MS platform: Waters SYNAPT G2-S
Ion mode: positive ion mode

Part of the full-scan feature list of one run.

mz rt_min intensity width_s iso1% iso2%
137.982 2.24 4.4e2 9 - -
140.062 2.24 2.0e2 6 - -
138.968 2.24 1.7e2 13 - -
284.239 2.24 1.2e2 9 - -
141.929 2.24 9.8e1 12 - -
219.893 2.24 8.1e1 11 - -
182.957 2.25 3.0e2 9 - -
312.325 2.25 1.8e2 18 - -
441.307 2.25 1.2e2 6 - -
114.977 2.25 8.0e1 12 - -
204.959 2.25 7.2e1 6 - -
191.938 2.27 3.5e2 5 - -
142.956 2.27 3.0e2 12 - -
170.091 2.27 1.8e2 5 - -
126.980 2.27 1.8e2 11 - -
156.957 2.27 1.7e2 21 - -
192.935 2.28 2.2e2 13 - -
115.000 2.28 1.2e2 12 - -
204.112 2.36 1.4e2 8 - -
156.132 2.36 1.4e2 9 - -
152.972 2.36 1.3e2 10 - -
127.950 2.36 1.2e2 11 - -
192.944 2.38 3.0e2 10 - -
142.960 2.38 2.4e2 24 - -
241.883 2.38 2.3e2 13 - -
78.977 2.38 1.3e2 14 - -
181.103 2.39 2.4e2 5 - -
222.956 2.39 1.9e2 7 - -
272.876 2.39 1.3e2 13 - -
161.006 2.41 3.1e2 21 - -
126.965 2.41 2.1e2 8 - -
143.953 2.41 1.7e2 4 - -
214.917 2.41 1.6e2 10 - -
86.945 2.41 1.5e2 11 - -
101.933 2.41 1.2e2 8 - -
383.262 2.41 1.0e2 15 - -
105.026 2.42 2.4e2 6 - -
93.968 2.42 2.0e2 3 - -
96.966 2.42 1.2e2 15 - -
131.923 2.42 3.1e2 31 - -
429.246 2.42 1.8e2 13 - -
97.953 2.42 1.2e2 4 - -
112.960 2.44 2.3e2 7 - -
135.075 2.44 2.2e2 4 - -
168.949 2.44 1.7e2 8 - -
222.124 2.44 1.1e2 5 - -
115.958 2.44 1.1e2 11 - -
94.958 2.44 1.1e2 29 - -
223.902 2.46 2.8e2 6 - -
163.033 2.46 1.6e2 11 - -
177.122 2.46 1.5e2 13 - -
229.134 2.46 7.6e1 8 - -
171.972 2.47 1.4e2 11 - -
88.974 2.47 1.2e2 22 - -
179.059 2.47 1.2e2 10 - -
95.967 2.49 3.1e2 7 - -
199.176 2.49 1.9e2 21 - -
192.152 2.49 1.8e2 11 - -
192.936 2.49 1.7e2 12 - -
177.943 2.49 1.0e2 20 - -
120.004 2.50 1.3e2 11 - -
328.880 2.50 7.1e1 12 - -
181.927 2.55 2.4e2 8 - -
141.977 2.55 2.0e2 38 - -
101.957 2.55 1.7e2 9 - -
156.957 2.55 1.3e2 20 - -
284.235 2.55 1.2e2 10 - -
92.959 2.55 1.1e2 23 - -
117.929 2.55 1.1e2 9 - -
217.100 2.55 9.6e1 9 - -
202.888 2.55 8.3e1 7 - -
212.968 2.55 5.7e1 10 - -
100.950 2.57 4.0e2 10 - -
194.113 2.57 3.5e2 7 - -
124.950 2.57 1.5e2 15 - -
162.932 2.57 1.4e2 28 - -
110.003 2.57 1.2e2 11 - -
189.935 2.57 8.4e1 7 - -
139.958 2.58 2.1e2 3 - -
130.001 2.58 2.1e2 11 - -
190.929 2.58 2.0e2 7 - -
168.993 2.58 2.0e2 16 - -
219.052 2.58 1.7e2 6 - -
98.966 2.58 1.1e2 7 - -
111.962 2.60 2.9e2 8 - -
209.976 2.60 1.7e2 24 - -
201.884 2.60 1.5e2 10 - -
138.958 2.61 1.8e2 13 - -
140.964 2.61 1.7e2 6 - -
214.914 2.61 4.1e2 5 - -
102.006 2.61 3.5e2 3 - -
136.915 2.61 3.0e2 21 - -
172.972 2.61 2.0e2 6 - -
413.270 2.62 2.3e2 22 - -
86.011 2.62 1.8e2 12 - -
92.993 2.62 1.7e2 8 - -
170.090 2.62 9.6e1 7 - -
181.102 2.64 1.8e2 9 - -
258.885 2.64 1.7e2 7 - -
78.977 2.64 1.3e2 12 - -
193.925 2.65 2.9e2 25 - -
134.021 2.65 1.0e2 15 - -
192.945 2.66 3.3e2 14 - -
166.953 2.66 2.3e2 7 - -
139.957 2.66 2.1e2 4 - -
177.121 2.66 1.5e2 3 - -
156.884 2.66 6.6e1 6 - -
176.978 2.68 2.1e2 7 - -
140.955 2.68 1.8e2 6 - -
279.862 2.68 1.4e2 5 - -
114.084 2.68 1.2e2 4 - -
154.977 2.69 4.5e2 12 - -
126.980 2.69 2.4e2 9 - -
120.004 2.69 1.1e2 9 - -
90.969 2.69 1.0e2 5 - -
124.965 2.69 8.5e1 8 - -
301.075 2.71 3.7e2 12 - -
209.925 2.71 1.8e2 10 - -
152.973 2.71 1.2e2 12 - -
101.932 2.71 9.7e1 13 - -
161.091 2.76 2.9e2 20 - -
197.123 2.76 2.6e2 7 - -
96.965 2.76 1.2e2 18 - -
112.965 2.76 1.1e2 9 - -
174.143 2.78 1.5e2 15 - -
116.969 2.79 3.2e2 12 - -
312.325 2.79 1.8e2 20 - -
177.122 2.79 8.6e1 4 - -
199.177 2.79 1.8e2 11 - -
168.950 2.79 1.7e2 10 - -
137.958 2.81 3.6e2 22 - -
122.053 2.81 2.5e2 19 - -
174.123 2.81 1.6e2 11 - -
179.101 2.81 1.6e2 5 - -
138.984 2.81 1.2e2 4 - -
179.913 2.82 1.8e2 10 - -
177.943 2.83 1.8e2 5 - -
201.884 2.83 1.7e2 5 - -
102.947 2.83 1.3e2 6 - -
254.892 2.83 1.2e2 10 - -
112.965 2.83 1.0e2 7 - -
280.868 2.83 9.0e1 8 - -
142.958 2.84 3.2e2 4 - -
171.144 2.84 2.7e2 25 - -
127.950 2.84 1.6e2 32 - -
182.958 2.86 3.3e2 11 - -
140.996 2.86 2.3e2 19 - -
158.968 2.86 1.6e2 5 - -
131.074 2.86 1.4e2 5 - -
157.997 2.86 1.0e2 14 - -
133.094 2.86 7.5e1 5 - -
293.110 2.88 2.0e2 8 - -
192.155 2.90 4.5e2 16 - -
102.006 2.90 3.8e2 7 - -
311.200 2.90 2.0e2 6 - -
122.053 2.90 1.7e2 5 - -
114.958 2.91 2.8e2 24 - -
150.909 2.91 1.0e2 8 - -
88.974 2.91 1.0e2 6 - -
173.073 2.92 2.6e2 13 - -
189.938 2.92 8.4e1 7 - -
125.979 2.93 3.0e2 6 - -
312.330 2.93 2.5e2 11 - -
190.928 2.93 1.4e2 9 - -
135.074 2.93 1.2e2 13 - -
141.929 2.96 2.0e2 4 - -
178.905 2.96 1.6e2 10 - -
124.949 2.96 1.6e2 26 - -
191.914 2.96 1.0e2 5 - -
194.113 2.98 4.5e2 6 - -
230.887 2.98 3.9e2 14 - -
126.966 2.98 2.3e2 16 - -
268.906 2.98 2.0e2 9 - -
174.142 2.98 1.9e2 11 - -
101.957 2.98 1.5e2 7 - -
156.955 2.98 1.1e2 8 - -
240.881 2.98 7.1e1 8 - -
98.963 3.00 2.5e2 11 - -
209.922 3.01 2.5e2 4 - -
138.966 3.01 1.7e2 12 - -
91.047 3.01 1.4e2 3 - -
133.922 3.01 1.2e2 4 - -
184.881 3.01 1.1e2 12 - -
284.238 3.02 2.7e2 15 - -
138.958 3.02 2.3e2 13 - -
170.091 3.02 1.4e2 11 - -
307.860 3.02 1.4e2 8 - -
177.944 3.02 1.3e2 7 - -
384.268 3.02 1.0e2 5 - -
368.275 3.02 9.0e1 4 - -
214.910 3.04 2.5e2 8 - -
149.019 3.04 2.0e2 3 - -
258.885 3.04 1.2e2 14 - -
119.080 3.04 8.3e1 10 - -
140.061 3.04 6.2e1 7 - -
166.953 3.05 1.9e2 20 - -
139.958 3.06 2.0e2 11 - -
187.124 3.06 1.5e2 5 - -
176.979 3.06 1.2e2 14 - -
93.967 3.06 1.2e2 12 - -
293.110 3.08 1.4e2 10 - -
120.004 3.08 1.3e2 27 - -
209.926 3.09 2.2e2 4 - -
105.026 3.09 2.0e2 22 - -
197.123 3.09 1.9e2 5 - -
213.886 3.09 1.8e2 4 - -
134.935 3.10 4.1e2 10 - -
70.934 3.10 1.8e2 10 - -
179.059 3.10 1.8e2 10 - -
94.953 3.10 9.8e1 11 - -
201.881 3.10 9.3e1 18 - -
171.976 3.10 6.6e1 4 - -
105.063 3.11 1.6e2 5 - -
150.910 3.11 1.6e2 13 - -
86.010 3.11 1.5e2 16 - -
220.106 3.11 8.8e1 13 - -
141.928 3.13 3.5e2 7 - -
99.962 3.13 2.2e2 8 - -
156.955 3.13 1.6e2 10 - -
189.935 3.13 1.4e2 9 - -
204.113 3.13 9.4e1 10 - -
195.909 3.17 2.4e2 7 - -
219.053 3.17 1.8e2 7 - -
174.121 3.17 1.2e2 9 - -
270.883 3.17 1.1e2 9 - -
260.934 3.17 1.1e2 14 - -
250.116 3.18 1.6e2 6 - -
127.972 3.20 4.1e2 6 - -
413.270 3.20 2.2e2 7 - -
177.123 3.20 1.8e2 17 - -
199.175 3.20 1.6e2 9 - -
118.017 3.20 1.2e2 15 - -
368.272 3.20 1.2e2 12 - -
197.126 3.20 8.8e1 9 - -
136.924 3.21 2.9e2 13 - -
116.968 3.21 2.5e2 6 - -
130.002 3.21 1.9e2 15 - -
177.943 3.21 1.8e2 9 - -
192.155 3.23 3.7e2 18 - -
213.883 3.23 1.5e2 13 - -
162.931 3.23 1.5e2 15 - -
181.103 3.23 1.4e2 5 - -
172.128 3.23 2.7e2 16 - -
140.960 3.23 2.4e2 5 - -
209.923 3.23 2.3e2 10 - -
192.935 3.23 2.1e2 8 - -
92.993 3.23 1.6e2 13 - -
218.922 3.23 9.0e1 11 - -
179.100 3.23 7.0e1 5 - -
142.957 3.25 3.1e2 11 - -
187.122 3.25 2.6e2 5 - -
101.958 3.25 1.5e2 5 - -
207.981 3.25 1.0e2 9 - -
262.857 3.25 5.0e1 12 - -
161.006 3.26 2.8e2 4 - -
141.977 3.26 2.0e2 18 - -
190.929 3.26 1.7e2 11 - -
168.993 3.26 1.1e2 9 - -
158.970 3.26 8.6e1 5 - -
184.988 3.28 4.1e2 13 - -
139.958 3.28 2.4e2 12 - -
241.882 3.28 1.6e2 15 - -
429.247 3.28 1.5e2 8 - -
96.965 3.28 1.3e2 14 - -
194.112 3.29 4.5e2 5 - -
102.005 3.29 3.5e2 12 - -
268.908 3.29 3.0e2 8 - -
115.960 3.29 9.2e1 12 - -
312.327 3.31 2.5e2 9 - -
229.138 3.31 2.3e2 10 - -
192.141 3.31 2.0e2 14 - -
174.122 3.31 1.6e2 7 - -
391.263 3.31 1.6e2 4 - -
92.959 3.31 1.1e2 19 - -
156.883 3.31 9.1e1 11 - -
154.977 3.32 3.5e2 6 - -
197.122 3.32 2.5e2 8 - -
114.959 3.32 2.4e2 23 - -
112.964 3.32 1.6e2 9 - -
150.909 3.32 6.9e1 4 - -
149.017 3.34 2.9e2 9 - -
94.959 3.34 2.1e2 13 - -
232.942 3.34 1.1e2 13 - -
155.112 3.34 9.9e1 8 - -
130.960 3.34 7.5e1 10 - -
230.888 3.37 3.6e2 11 - -
122.053 3.37 2.4e2 14 - -
93.967 3.37 1.1e2 24 - -
217.100 3.39 1.3e2 13 - -
204.112 3.39 1.0e2 7 - -
127.950 3.39 9.3e1 7 - -
384.271 3.39 1.6e2 9 - -
172.128 3.40 2.2e2 4 - -
220.932 3.40 1.0e2 13 - -
183.108 3.41 3.5e2 13 - -
116.969 3.41 1.8e2 9 - -
86.011 3.42 9.4e1 10 - -
98.964 3.43 2.7e2 3 - -
138.956 3.43 1.7e2 5 - -
209.976 3.43 1.6e2 5 - -
140.989 3.43 9.2e1 3 - -
246.860 3.44 2.5e2 4 - -
194.112 3.44 2.4e2 18 - -
149.019 3.44 2.3e2 7 - -
136.915 3.44 2.0e2 5 - -
171.974 3.44 7.5e1 5 - -
192.154 3.46 3.7e2 7 - -
156.036 3.46 3.6e2 5 - -
95.966 3.46 3.2e2 5 - -
118.079 3.46 2.7e2 4 - -
171.145 3.47 3.6e2 9 - -
161.091 3.47 2.2e2 3 - -
163.033 3.48 2.6e2 3 - -
181.104 3.48 1.8e2 12 - -
142.954 3.48 1.5e2 13 - -
101.958 3.48 1.0e2 7 - -
140.063 3.49 1.9e2 6 - -
135.076 3.49 1.3e2 6 - -
195.907 3.51 2.8e2 11 - -
110.003 3.51 2.4e2 9 - -
86.946 3.51 1.7e2 16 - -
219.934 3.51 1.7e2 7 - -
328.878 3.51 1.1e2 7 - -
209.924 3.52 3.1e2 11 - -
102.006 3.52 2.7e2 12 - -
193.923 3.52 1.4e2 7 - -
281.101 3.52 1.1e2 13 - -
150.909 3.52 1.1e2 11 - -
171.143 3.53 4.1e2 12 - -
125.980 3.53 1.9e2 13 - -
116.022 3.53 1.1e2 13 - -
260.937 3.53 9.6e1 8 - -
192.937 3.55 2.4e2 10 - -
174.144 3.55 1.5e2 24 - -
98.977 3.55 9.1e1 8 - -
92.959 3.55 8.3e1 9 - -
158.091 3.55 6.6e1 9 - -
383.265 3.58 9.7e1 9 - -
88.007 3.58 8.0e1 6 - -
268.908 3.59 3.1e2 8 - -
88.945 3.59 6.2e1 9 - -
197.124 3.61 1.7e2 6 - -
170.113 3.61 1.5e2 6 - -
142.962 3.61 1.2e2 8 - -
145.029 3.62 2.2e2 10 - -
130.001 3.62 1.7e2 9 - -
179.058 3.62 1.5e2 18 - -
171.973 3.62 1.3e2 5 - -
199.144 3.62 1.2e2 11 - -
80.940 3.62 6.0e1 7 - -
142.958 3.63 1.6e2 11 - -
384.270 3.63 1.0e2 4 - -
219.054 3.64 1.7e2 5 - -
89.064 3.64 1.4e2 7 - -
134.936 3.65 3.6e2 6 - -
156.039 3.65 3.2e2 5 - -
229.139 3.65 2.1e2 5 - -
92.993 3.65 2.0e2 17 - -
120.004 3.65 1.3e2 6 - -
94.957 3.65 1.2e2 10 - -
204.114 3.66 1.8e2 3 - -
177.123 3.66 1.2e2 4 - -
214.914 3.67 2.9e2 4 - -
149.018 3.67 2.7e2 4 - -
161.006 3.67 2.4e2 19 - -
131.075 3.67 2.0e2 14 - -
98.962 3.67 1.8e2 3 - -
118.080 3.67 1.8e2 3 - -
141.927 3.67 6.9e1 2 - -
192.141 3.69 3.8e2 3 - -
100.949 3.69 3.1e2 9 - -
154.976 3.69 2.1e2 16 - -
241.880 3.69 2.0e2 12 - -
109.962 3.69 1.8e2 10 - -
150.908 3.69 1.5e2 4 - -
208.909 3.69 1.4e2 3 - -
172.128 3.69 1.3e2 9 - -
133.920 3.69 1.0e2 4 - -
127.973 3.69 4.5e2 2 - -
158.968 3.69 1.7e2 6 - -
160.959 3.69 1.4e2 11 - -
213.885 3.69 1.1e2 4 - -
137.958 3.70 3.0e2 12 - -
138.965 3.70 2.5e2 2 - -
161.090 3.70 2.2e2 4 - -
174.144 3.70 1.7e2 4 - -
184.879 3.70 1.2e2 5 - -
202.890 3.70 1.1e2 6 - -
124.950 3.71 2.0e2 2 - -
179.102 3.71 1.4e2 2 - -
145.029 3.71 1.1e2 2 - -
105.026 3.72 1.8e2 6 - -
127.949 3.72 1.4e2 9 - -
174.142 3.72 1.3e2 4 - -
151.916 3.72 2.3e2 3 - -
312.327 3.72 1.6e2 8 - -
284.236 3.72 1.3e2 11 - -
93.005 3.72 1.0e2 6 - -
191.937 3.73 4.6e2 5 - -
111.962 3.73 3.7e2 2 - -
